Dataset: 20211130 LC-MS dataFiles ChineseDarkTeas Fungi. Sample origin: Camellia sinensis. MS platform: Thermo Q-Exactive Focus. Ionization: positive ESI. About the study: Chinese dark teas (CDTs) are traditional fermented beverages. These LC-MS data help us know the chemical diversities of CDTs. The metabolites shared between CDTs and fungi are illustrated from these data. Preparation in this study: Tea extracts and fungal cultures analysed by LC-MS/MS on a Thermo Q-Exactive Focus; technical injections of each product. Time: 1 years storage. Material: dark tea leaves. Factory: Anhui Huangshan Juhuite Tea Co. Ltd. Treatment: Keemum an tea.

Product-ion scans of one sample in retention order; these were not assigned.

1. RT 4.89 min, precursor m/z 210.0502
70.0610 = 3
84.9596 = 5
176.9808 = 31
186.9650 = 37
194.9918 = 4
204.9570 = 3
210.0506 = 100

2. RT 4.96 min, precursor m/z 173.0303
61.0780 = 5
69.0718 = 5
80.9927 = 10
99.0033 = 30
104.0088 = 23
122.0194 = 86
132.0039 = 25
150.0143 = 100

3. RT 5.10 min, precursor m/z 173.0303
60.9868 = 4
80.9926 = 8
99.0034 = 28
104.0089 = 9
122.0193 = 68
132.0038 = 26
145.1616 = 4
150.0145 = 100

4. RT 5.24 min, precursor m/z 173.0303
78.9971 = 3
80.9929 = 5
97.0079 = 6
99.0034 = 32
104.0086 = 6
122.0195 = 74
132.0038 = 22
150.0144 = 100

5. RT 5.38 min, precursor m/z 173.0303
80.9928 = 5
97.0078 = 5
99.0035 = 27
104.0086 = 6
122.0195 = 80
126.9984 = 5
132.0037 = 21
150.0145 = 100
173.0311 = 3

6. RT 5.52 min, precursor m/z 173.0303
78.9972 = 3
80.9930 = 4
97.0079 = 6
99.0035 = 23
104.0088 = 5
122.0194 = 66
132.0035 = 20
149.9802 = 3
150.0144 = 100

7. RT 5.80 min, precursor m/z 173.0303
78.9973 = 3
80.9931 = 4
97.0077 = 7
99.0034 = 30
100.1123 = 3
104.0090 = 5
122.0194 = 85
126.9987 = 4
132.0036 = 22
150.0143 = 100
173.0308 = 4

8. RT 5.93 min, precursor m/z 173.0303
80.9929 = 5
97.0078 = 8
99.0034 = 32
104.0086 = 6
122.0194 = 76
126.9983 = 3
132.0036 = 22
150.0144 = 100

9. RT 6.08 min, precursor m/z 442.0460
55.9348 = 9
77.9836 = 5
206.1443 = 7
210.9689 = 29
228.9794 = 25
239.9732 = 8
253.9510 = 11
262.9878 = 9
359.9925 = 100
401.0198 = 54
419.0313 = 69

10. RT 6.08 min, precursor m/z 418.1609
56.8907 = 5
70.0655 = 16
74.9230 = 6
105.8934 = 6
191.0701 = 11
398.2740 = 7
418.1611 = 100

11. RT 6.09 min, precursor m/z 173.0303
60.9868 = 5
75.9609 = 5
80.9929 = 8
99.0034 = 21
104.0085 = 10
108.9875 = 5
122.0194 = 67
132.0037 = 22
150.0146 = 100

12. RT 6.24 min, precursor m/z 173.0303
80.9928 = 5
97.0078 = 6
99.0034 = 27
104.0091 = 4
122.0194 = 77
126.9986 = 3
132.0037 = 18
150.0144 = 100

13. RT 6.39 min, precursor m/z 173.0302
80.9932 = 7
99.0035 = 27
104.0087 = 5
122.0194 = 83
132.0038 = 20
150.0142 = 100

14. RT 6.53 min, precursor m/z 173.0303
55.9539 = 4
60.9866 = 4
80.9929 = 5
93.1100 = 3
97.9240 = 4
99.0036 = 28
104.0089 = 15
122.0193 = 75
132.0037 = 27
150.0145 = 100

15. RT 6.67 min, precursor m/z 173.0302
70.0667 = 3
80.9928 = 6
99.0035 = 33
104.0090 = 13
122.0193 = 75
132.0039 = 23
150.0145 = 100

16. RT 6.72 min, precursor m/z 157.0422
56.9652 = 6
92.0578 = 9
119.0688 = 39
120.0766 = 100
157.0425 = 84

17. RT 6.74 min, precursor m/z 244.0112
58.0109 = 4
61.9012 = 4
70.9466 = 4
86.9777 = 4
120.0766 = 10
156.0390 = 8
157.0423 = 27
184.9303 = 5
203.0473 = 21
244.0115 = 100

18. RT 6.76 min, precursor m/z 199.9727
91.0543 = 3
118.0653 = 15
119.0732 = 34
137.0156 = 5
141.0103 = 4
154.0420 = 100
165.0106 = 3
183.0212 = 4

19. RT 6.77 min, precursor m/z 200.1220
118.0653 = 15
119.0732 = 30
137.0155 = 4
141.0105 = 3
154.0420 = 100
165.0101 = 3
183.0210 = 3

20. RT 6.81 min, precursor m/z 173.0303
78.9973 = 2
80.9926 = 5
97.0078 = 7
99.0035 = 30
104.0086 = 7
122.0195 = 79
126.9985 = 4
132.0037 = 21
150.0145 = 100
173.0304 = 3

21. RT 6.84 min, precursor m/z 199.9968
118.0653 = 13
119.0731 = 28
128.9506 = 3
137.0155 = 4
141.0103 = 4
154.0420 = 100
165.0104 = 3
176.9810 = 4
183.0212 = 5
199.9973 = 3

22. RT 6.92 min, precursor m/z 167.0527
56.9652 = 14
74.9755 = 3
84.9598 = 100
92.9862 = 4
102.9704 = 12
111.0555 = 4
125.9866 = 4
135.0318 = 5
143.9971 = 3
144.0370 = 12

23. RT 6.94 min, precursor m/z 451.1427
51.9039 = 1
122.0710 = 3
186.0624 = 2
200.0410 = 8
239.0529 = 3
255.0687 = 2
257.0626 = 52
275.0736 = 27
351.0498 = 1
451.1431 = 100

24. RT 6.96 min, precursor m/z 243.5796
56.9652 = 18
84.9596 = 3
104.0323 = 3
111.0556 = 5
127.0345 = 3
135.0314 = 3
138.0648 = 2
140.1561 = 2
144.0368 = 14
149.0820 = 4
166.0446 = 3
194.0808 = 2
195.0879 = 4
214.0618 = 19
223.0668 = 25
232.0720 = 100
241.0774 = 23

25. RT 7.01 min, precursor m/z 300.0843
71.0305 = 2
149.0815 = 3
183.2014 = 3
202.0371 = 22
215.0694 = 3
257.0631 = 11
277.0690 = 100
300.0858 = 30

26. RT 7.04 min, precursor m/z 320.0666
56.9651 = 11
56.9677 = 6
69.0803 = 6
84.9599 = 88
279.0398 = 12
297.0504 = 100
315.0601 = 14

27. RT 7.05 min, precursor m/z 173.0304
80.9929 = 6
89.9497 = 3
99.0033 = 21
104.0088 = 14
113.0958 = 3
117.9017 = 3
122.0195 = 62
132.0039 = 27
150.0144 = 100

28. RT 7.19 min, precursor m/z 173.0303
80.9929 = 6
97.0077 = 7
99.0034 = 32
100.1123 = 3
104.0085 = 6
122.0195 = 85
126.9982 = 3
132.0037 = 22
150.0144 = 100

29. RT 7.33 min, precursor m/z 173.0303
78.9972 = 3
80.9926 = 5
97.0077 = 7
99.0034 = 28
104.0089 = 8
122.0194 = 79
126.9983 = 4
132.0037 = 21
149.9797 = 4
150.0144 = 100
173.0305 = 3

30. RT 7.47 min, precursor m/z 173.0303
80.9930 = 5
97.0078 = 7
99.0035 = 30
104.0085 = 6
122.0195 = 82
126.9986 = 3
132.0038 = 23
150.0144 = 100
173.0300 = 3
